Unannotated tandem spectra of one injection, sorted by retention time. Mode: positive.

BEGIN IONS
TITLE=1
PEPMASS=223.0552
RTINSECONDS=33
107.058 237
107.074 108
108.067 999
109.067 94
115.942 105
116.971 92
132.045 95
140.986 103
155.976 142
159.072 111
168.055 196
185.082 998
185.853 112
186.087 975
187.092 377
195.086 92
221.061 181
223.059 173
END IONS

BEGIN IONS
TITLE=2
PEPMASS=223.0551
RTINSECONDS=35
107.059 552
108.067 999
118.921 190
120.082 249
137.962 231
153.969 129
157.083 116
159.080 172
168.017 140
170.068 168
175.090 117
184.075 130
185.080 867
186.089 999
187.094 436
191.964 149
221.056 388
223.056 231
END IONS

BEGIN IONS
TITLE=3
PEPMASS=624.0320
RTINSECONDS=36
269.935 10
331.952 18
351.960 11
393.970 28
413.976 22
415.971 19
455.986 24
475.992 27
477.987 50
540.005 120
541.005 13
558.015 38
622.029 999
624.031 20
END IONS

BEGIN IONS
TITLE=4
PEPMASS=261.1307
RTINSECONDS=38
97.888 112
102.053 108
127.034 124
136.068 100
143.160 124
147.063 113
149.975 120
162.049 113
170.149 103
171.042 125
181.130 102
186.090 174
190.049 115
197.124 256
197.934 105
216.119 100
258.071 110
261.130 999
END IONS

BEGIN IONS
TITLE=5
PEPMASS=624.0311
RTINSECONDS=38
289.942 11
331.953 16
351.958 14
393.971 30
413.975 18
415.970 19
455.985 31
457.981 11
475.993 28
477.988 55
540.005 107
541.007 17
558.014 42
622.029 999
624.033 21
END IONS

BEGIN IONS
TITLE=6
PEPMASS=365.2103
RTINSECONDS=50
121.012 180
129.101 637
130.083 358
141.064 209
141.101 382
147.112 870
157.098 689
167.081 317
169.095 410
185.091 528
185.165 834
209.092 188
213.160 224
256.128 188
262.139 999
280.168 185
284.123 185
333.176 446
END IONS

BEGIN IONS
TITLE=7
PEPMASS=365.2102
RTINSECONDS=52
121.015 242
129.101 321
130.086 549
141.065 206
141.099 372
147.112 564
157.097 824
158.099 223
167.081 331
185.092 719
185.165 473
195.071 228
209.091 306
226.118 277
238.117 449
262.138 999
284.122 687
333.176 451
END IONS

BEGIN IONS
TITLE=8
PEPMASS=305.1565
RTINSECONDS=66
110.075 139
117.021 113
119.084 113
132.940 109
138.025 113
142.035 108
179.055 124
181.063 120
185.137 148
200.873 126
209.005 118
220.888 124
221.068 111
231.040 204
251.144 111
252.093 115
257.084 120
305.156 999
END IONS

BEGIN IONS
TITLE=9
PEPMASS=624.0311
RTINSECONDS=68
331.952 17
351.959 14
393.969 33
413.976 17
415.971 18
455.986 20
475.993 24
477.988 49
540.004 119
541.006 16
558.015 45
622.028 999
624.032 19
END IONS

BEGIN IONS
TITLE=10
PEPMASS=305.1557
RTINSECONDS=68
102.059 71
108.040 64
130.052 67
142.064 73
146.977 109
148.058 65
155.079 71
161.031 87
174.953 66
193.158 75
194.989 72
208.109 81
210.115 75
211.151 70
227.879 66
230.881 96
294.917 76
305.157 999
END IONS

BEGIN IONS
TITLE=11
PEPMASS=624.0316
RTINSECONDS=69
289.943 12
331.953 20
351.959 11
393.969 34
413.975 23
415.972 18
455.986 24
475.990 28
477.987 50
540.005 123
541.008 14
558.015 42
622.029 999
624.031 24
END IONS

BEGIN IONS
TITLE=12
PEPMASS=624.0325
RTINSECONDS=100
289.942 12
331.953 16
351.960 10
393.970 27
413.976 21
415.971 17
455.987 23
475.992 28
477.989 47
540.005 111
541.007 16
558.013 38
622.029 999
624.032 24
END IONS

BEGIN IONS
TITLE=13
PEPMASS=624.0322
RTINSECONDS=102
331.951 21
351.958 13
393.970 30
413.977 18
415.969 19
455.987 27
475.991 27
477.989 53
540.005 117
541.006 21
558.014 44
622.029 999
624.031 20
END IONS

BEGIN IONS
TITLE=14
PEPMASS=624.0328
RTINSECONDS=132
289.943 11
331.953 17
351.958 13
393.970 32
413.974 16
415.971 21
455.987 29
475.993 31
477.988 51
540.005 115
541.006 13
558.015 36
622.029 999
624.033 20
END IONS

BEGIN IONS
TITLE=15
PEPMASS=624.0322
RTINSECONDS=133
289.942 11
331.953 19
351.960 20
393.969 33
413.976 21
415.970 21
455.987 25
457.982 12
475.992 34
477.987 53
540.005 123
541.007 15
558.014 42
622.029 999
624.031 26
END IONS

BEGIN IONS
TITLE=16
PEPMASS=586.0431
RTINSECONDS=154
123.990 180
133.057 199
152.059 166
199.149 210
350.130 175
367.101 175
388.159 166
409.087 172
411.205 180
413.980 210
428.761 271
437.460 188
444.313 185
449.305 274
475.988 226
558.014 999
582.589 207
586.044 204
END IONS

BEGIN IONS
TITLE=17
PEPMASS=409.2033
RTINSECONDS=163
110.070 219
120.079 125
126.088 93
129.100 162
130.069 149
136.088 178
159.107 86
173.092 86
176.075 91
185.040 85
207.093 84
235.123 89
256.171 86
262.139 97
321.270 85
391.193 999
392.193 258
409.203 774
END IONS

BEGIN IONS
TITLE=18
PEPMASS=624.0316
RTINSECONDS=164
289.942 13
331.954 30
351.960 15
393.970 33
413.977 26
415.971 23
455.988 31
457.982 13
475.992 33
477.989 54
540.006 131
541.009 14
558.016 45
622.028 999
624.032 20
END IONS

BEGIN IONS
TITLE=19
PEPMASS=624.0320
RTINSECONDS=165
331.952 20
351.958 10
393.969 31
413.976 14
415.970 19
455.986 24
475.992 31
477.988 49
540.004 121
541.008 16
558.015 42
622.029 999
624.032 25
END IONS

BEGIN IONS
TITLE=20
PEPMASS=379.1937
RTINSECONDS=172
96.077 54
110.069 71
124.039 59
136.072 111
158.061 55
201.121 90
211.042 69
235.064 58
260.132 57
291.100 56
296.212 56
300.914 75
313.207 84
331.216 114
347.166 999
348.170 127
349.174 56
379.192 305
END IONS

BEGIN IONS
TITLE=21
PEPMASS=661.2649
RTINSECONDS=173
130.048 566
158.043 833
185.089 252
185.127 370
199.068 264
201.124 284
203.065 328
217.116 272
231.059 999
273.070 977
274.074 502
324.081 306
360.100 316
388.098 967
455.184 252
456.176 267
473.183 377
501.178 404
END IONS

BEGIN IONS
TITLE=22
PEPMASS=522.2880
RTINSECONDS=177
129.102 760
136.077 255
141.104 304
169.097 251
185.163 999
201.120 276
213.159 489
226.117 219
232.126 217
244.129 248
254.165 214
256.125 342
284.123 417
371.153 264
372.695 382
373.202 313
412.221 207
477.241 228
END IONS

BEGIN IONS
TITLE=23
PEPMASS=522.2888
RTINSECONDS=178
129.102 351
157.096 218
169.096 243
185.092 229
185.164 999
186.166 138
213.159 474
226.119 226
238.121 117
244.130 189
284.123 219
300.194 122
371.153 153
372.696 176
373.198 153
412.219 216
416.210 224
499.251 149
END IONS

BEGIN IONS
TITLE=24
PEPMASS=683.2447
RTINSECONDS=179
129.101 138
169.099 125
225.115 149
295.060 112
296.160 173
359.045 107
365.196 175
410.075 262
437.186 106
497.197 129
526.216 356
566.217 133
566.774 121
612.214 136
613.197 129
622.024 256
636.755 111
683.243 999
END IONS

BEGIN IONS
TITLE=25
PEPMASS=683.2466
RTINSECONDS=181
173.131 133
175.121 181
226.119 112
261.994 117
296.159 164
338.102 157
340.154 191
410.079 155
410.182 159
411.186 258
412.189 110
455.173 143
526.207 302
527.218 112
612.214 207
622.027 285
623.165 116
683.246 999
END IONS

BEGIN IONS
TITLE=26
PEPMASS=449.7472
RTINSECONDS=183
116.071 290
129.101 676
143.081 374
155.117 163
161.090 276
171.074 279
173.127 181
177.113 164
188.068 145
189.085 138
198.123 150
201.127 141
212.137 272
213.157 160
216.133 208
242.150 192
270.141 184
435.218 999
END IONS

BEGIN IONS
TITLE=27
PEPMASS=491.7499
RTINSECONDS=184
99.053 180
110.070 437
129.101 400
141.067 320
155.081 194
156.076 818
159.075 999
181.105 172
186.083 284
187.071 839
197.131 238
209.100 214
216.097 534
227.113 613
258.109 479
287.136 321
326.185 180
332.091 173
END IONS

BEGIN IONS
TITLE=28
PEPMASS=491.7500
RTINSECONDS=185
110.071 458
141.064 269
142.070 215
156.077 562
157.132 209
159.075 215
185.126 197
187.071 999
199.072 230
209.103 193
212.101 397
216.098 625
227.114 484
230.117 245
258.110 231
259.112 206
287.135 335
386.202 194
END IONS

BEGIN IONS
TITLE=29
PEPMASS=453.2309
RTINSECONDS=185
110.070 57
113.072 67
116.067 67
129.100 45
130.105 72
142.080 49
161.089 106
173.132 63
193.096 49
199.065 52
240.135 54
252.100 49
359.245 58
435.219 817
435.277 48
436.220 189
437.220 58
453.229 999
END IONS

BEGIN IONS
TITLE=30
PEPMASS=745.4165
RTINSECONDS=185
147.114 63
155.081 78
185.084 77
226.118 69
228.176 63
244.132 86
253.167 94
382.221 97
399.228 91
455.194 58
456.280 63
486.269 56
500.549 65
508.299 61
567.583 61
574.552 57
617.357 159
745.419 999
END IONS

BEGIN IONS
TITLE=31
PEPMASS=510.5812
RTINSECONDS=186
102.054 275
110.070 854
129.101 343
136.075 999
155.080 364
175.117 668
185.124 338
202.091 289
209.104 447
243.134 265
244.126 275
252.094 285
266.123 660
269.126 287
304.159 346
337.196 287
365.193 322
488.279 442
END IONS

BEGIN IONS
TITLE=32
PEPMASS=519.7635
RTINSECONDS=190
110.072 187
120.079 319
129.101 999
141.067 296
173.130 211
178.998 276
186.124 207
195.001 238
198.085 682
198.986 199
201.122 191
226.163 220
239.138 201
251.116 232
323.164 185
358.210 197
454.206 195
507.273 191
END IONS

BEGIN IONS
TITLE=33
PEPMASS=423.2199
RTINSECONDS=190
120.079 96
129.102 116
136.075 62
143.118 64
153.107 63
156.075 70
209.101 42
215.142 48
226.115 45
272.173 54
295.194 56
331.227 53
335.187 51
377.688 54
391.192 999
392.197 73
393.193 60
423.218 687
END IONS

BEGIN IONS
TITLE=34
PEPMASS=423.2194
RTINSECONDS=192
110.073 229
126.057 141
127.081 136
129.102 125
137.064 101
169.097 104
186.067 100
190.129 101
217.079 112
225.181 93
267.103 134
339.224 122
348.005 109
348.206 124
355.210 113
391.194 999
392.195 175
423.217 374
END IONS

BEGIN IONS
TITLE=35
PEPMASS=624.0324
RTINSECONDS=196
331.954 17
351.959 13
393.968 33
413.976 19
415.970 21
455.985 19
475.992 33
477.988 53
540.005 119
541.007 16
558.015 35
622.029 999
624.032 20
END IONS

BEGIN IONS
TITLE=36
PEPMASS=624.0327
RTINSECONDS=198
331.952 18
351.959 11
393.970 26
413.975 15
415.970 15
455.985 24
475.992 26
477.987 51
540.005 118
541.007 18
558.014 40
622.029 999
624.031 21
END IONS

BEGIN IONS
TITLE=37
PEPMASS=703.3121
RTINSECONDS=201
102.053 177
157.135 104
161.093 96
172.060 698
215.137 127
231.094 145
241.080 252
259.092 944
260.098 150
301.102 989
402.147 160
430.143 999
431.146 196
515.233 97
543.228 205
544.231 193
614.273 101
615.314 100
END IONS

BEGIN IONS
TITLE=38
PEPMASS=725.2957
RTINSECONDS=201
110.069 226
120.079 164
129.061 216
129.101 210
136.080 162
159.092 189
173.092 228
208.109 220
235.101 201
311.168 189
387.169 164
452.129 214
483.194 171
554.231 169
590.976 181
654.269 179
707.273 191
725.295 999
END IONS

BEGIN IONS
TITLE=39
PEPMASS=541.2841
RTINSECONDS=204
110.070 647
129.102 322
143.077 191
143.118 179
156.077 999
171.110 217
187.074 219
197.127 204
198.130 157
216.094 181
223.106 231
227.114 491
258.108 188
286.136 393
287.134 230
288.134 178
326.181 170
372.191 195
END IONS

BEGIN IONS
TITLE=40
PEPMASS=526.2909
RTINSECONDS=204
129.100 463
147.077 225
147.110 313
181.095 221
187.109 303
189.084 301
201.125 227
213.081 219
215.099 215
229.122 239
243.132 235
244.166 999
290.096 345
357.246 263
380.211 263
456.760 237
506.200 215
507.805 265
END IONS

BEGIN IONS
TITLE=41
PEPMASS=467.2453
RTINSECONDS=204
110.071 118
112.084 75
120.079 96
129.068 80
129.100 179
136.077 89
144.064 81
155.081 92
159.092 111
183.114 91
183.148 77
201.122 71
215.133 92
331.834 73
435.217 999
436.222 258
441.260 67
467.243 620
END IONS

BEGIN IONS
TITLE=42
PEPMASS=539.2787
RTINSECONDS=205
110.070 300
136.087 193
143.116 396
156.076 999
159.075 246
171.111 473
186.086 339
187.071 788
209.103 260
216.097 372
227.112 772
286.138 357
287.138 335
326.176 276
343.194 202
371.189 247
511.259 286
523.267 205
END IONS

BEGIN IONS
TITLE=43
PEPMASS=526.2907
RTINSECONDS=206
110.072 188
129.101 999
147.112 283
166.092 169
189.086 204
197.164 186
199.071 188
209.130 234
213.087 214
217.081 251
226.154 169
244.165 966
245.168 338
270.117 178
290.099 202
302.132 210
333.179 194
357.247 235
END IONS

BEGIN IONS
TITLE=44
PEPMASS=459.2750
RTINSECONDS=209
110.069 85
129.101 126
133.084 999
134.089 92
136.073 119
177.109 348
178.112 85
182.071 68
229.116 75
230.181 60
235.115 62
248.741 63
255.143 66
289.146 61
309.189 98
314.195 61
358.980 80
416.015 61
END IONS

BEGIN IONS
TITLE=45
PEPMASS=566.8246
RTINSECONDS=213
92.048 34
102.057 22
108.042 140
110.070 33
129.100 50
130.016 22
156.009 999
157.011 42
173.126 78
183.146 23
201.121 73
213.083 43
230.111 74
231.094 82
248.120 21
285.017 916
286.020 81
287.014 66
END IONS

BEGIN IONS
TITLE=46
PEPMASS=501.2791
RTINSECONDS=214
110.069 403
118.084 475
129.101 999
155.115 382
167.114 384
183.145 442
189.120 363
216.096 377
242.109 582
258.105 433
286.134 356
299.200 834
341.178 426
397.200 424
414.231 452
485.263 650
486.277 412
498.264 400
END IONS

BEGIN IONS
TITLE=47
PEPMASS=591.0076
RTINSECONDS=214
102.052 15
129.102 20
130.047 22
136.073 25
155.076 15
156.009 41
187.073 15
306.999 999
308.002 162
308.995 333
309.053 19
309.997 40
324.962 16
325.010 34
327.003 19
340.975 29
358.984 24
376.992 18
END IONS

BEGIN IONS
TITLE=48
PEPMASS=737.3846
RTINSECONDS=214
129.100 830
147.110 164
186.120 347
231.098 155
244.162 999
245.162 180
283.138 423
285.020 171
301.146 396
353.175 129
357.244 300
369.211 126
396.219 386
414.228 450
513.295 382
515.290 133
658.356 149
737.382 240
END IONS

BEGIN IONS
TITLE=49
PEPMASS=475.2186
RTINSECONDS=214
110.071 306
119.048 252
120.080 222
127.049 230
129.099 418
131.082 230
136.073 999
156.009 273
156.074 269
185.096 280
193.095 217
215.096 243
215.136 258
235.116 233
253.127 222
267.165 323
316.147 312
340.972 306
END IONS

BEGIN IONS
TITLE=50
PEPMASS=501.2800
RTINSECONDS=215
118.084 691
129.101 999
155.117 440
158.090 387
183.146 392
189.122 612
200.174 385
211.142 434
216.096 607
242.111 764
258.104 982
286.140 621
329.177 456
341.185 403
368.227 431
414.227 596
485.265 979
486.269 669
END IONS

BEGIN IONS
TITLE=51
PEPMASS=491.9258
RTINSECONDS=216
111.075 256
129.102 523
130.047 201
136.071 292
143.112 210
147.074 210
147.113 210
157.059 201
169.096 239
171.071 199
186.121 254
189.084 203
217.082 237
244.162 999
284.137 188
290.092 248
343.155 184
414.231 186
END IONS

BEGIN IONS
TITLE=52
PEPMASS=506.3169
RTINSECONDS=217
111.087 197
112.083 192
129.101 999
130.102 195
133.087 182
136.074 369
147.113 226
175.090 192
181.061 179
187.140 189
203.139 177
215.137 174
219.079 255
242.184 219
247.075 208
264.103 182
295.150 189
339.197 172
END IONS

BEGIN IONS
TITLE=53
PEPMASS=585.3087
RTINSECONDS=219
120.080 32
129.101 190
130.104 35
136.075 37
171.071 34
184.109 32
199.109 37
226.117 50
240.131 50
270.142 32
313.184 42
415.165 32
485.184 32
541.252 76
558.017 44
567.296 339
568.299 76
585.308 999
END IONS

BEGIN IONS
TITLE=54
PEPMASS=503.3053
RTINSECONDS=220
102.047 65
110.069 58
120.080 116
129.100 163
133.085 999
134.091 55
136.075 90
165.102 56
175.096 71
177.112 404
183.148 58
185.164 73
187.101 56
197.128 60
201.124 55
215.140 60
226.123 70
283.171 56
END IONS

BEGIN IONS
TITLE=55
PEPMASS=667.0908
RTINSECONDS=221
129.101 278
167.087 59
171.078 60
183.153 62
187.103 89
217.084 89
227.066 95
240.129 63
245.078 96
268.091 73
316.111 66
317.112 88
415.970 67
417.195 60
478.003 61
540.007 62
622.028 999
623.027 138
END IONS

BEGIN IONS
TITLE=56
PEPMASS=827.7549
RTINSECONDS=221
129.102 999
130.104 107
183.147 122
185.091 82
187.071 86
213.087 124
216.134 59
217.081 92
226.118 280
240.134 217
244.128 192
258.107 70
258.145 63
313.187 101
344.127 80
355.160 63
415.162 68
544.203 60
END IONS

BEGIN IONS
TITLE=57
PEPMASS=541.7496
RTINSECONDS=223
110.070 244
129.101 164
132.101 146
166.061 217
181.107 300
184.107 138
192.076 288
203.139 133
209.103 999
209.138 180
212.102 339
238.118 265
308.170 330
397.207 152
423.194 153
467.190 153
538.225 509
539.261 172
END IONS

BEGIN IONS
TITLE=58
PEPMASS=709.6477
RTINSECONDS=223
102.053 121
106.049 204
129.101 999
183.148 78
185.092 92
187.071 107
187.144 79
209.091 86
213.086 165
216.134 104
217.081 171
226.118 225
231.100 81
240.133 236
244.128 175
313.186 102
344.127 98
373.171 76
END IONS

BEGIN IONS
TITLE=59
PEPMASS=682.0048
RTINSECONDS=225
110.072 460
129.068 471
129.102 936
130.049 335
136.074 552
148.062 535
155.092 323
157.096 632
159.092 799
175.118 319
186.083 326
200.101 999
213.154 435
226.120 673
271.140 411
314.181 367
357.153 348
371.158 319
END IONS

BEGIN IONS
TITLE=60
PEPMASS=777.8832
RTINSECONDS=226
129.101 203
133.060 429
143.117 244
159.075 134
187.071 216
189.087 146
217.081 220
227.066 999
244.092 253
245.077 466
258.107 183
262.103 126
286.102 127
288.119 281
316.113 939
317.115 181
387.150 533
388.151 123
END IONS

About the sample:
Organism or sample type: Homo sapiens
Instrument: maXis
Study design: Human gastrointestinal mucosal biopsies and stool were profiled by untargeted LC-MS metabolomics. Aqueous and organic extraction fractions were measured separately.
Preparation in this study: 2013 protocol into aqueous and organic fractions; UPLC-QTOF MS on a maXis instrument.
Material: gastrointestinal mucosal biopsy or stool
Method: aqueous extract, maXis
Dataset: Human dataset
Keywords: Human, Gastrointestinal tract
Accession: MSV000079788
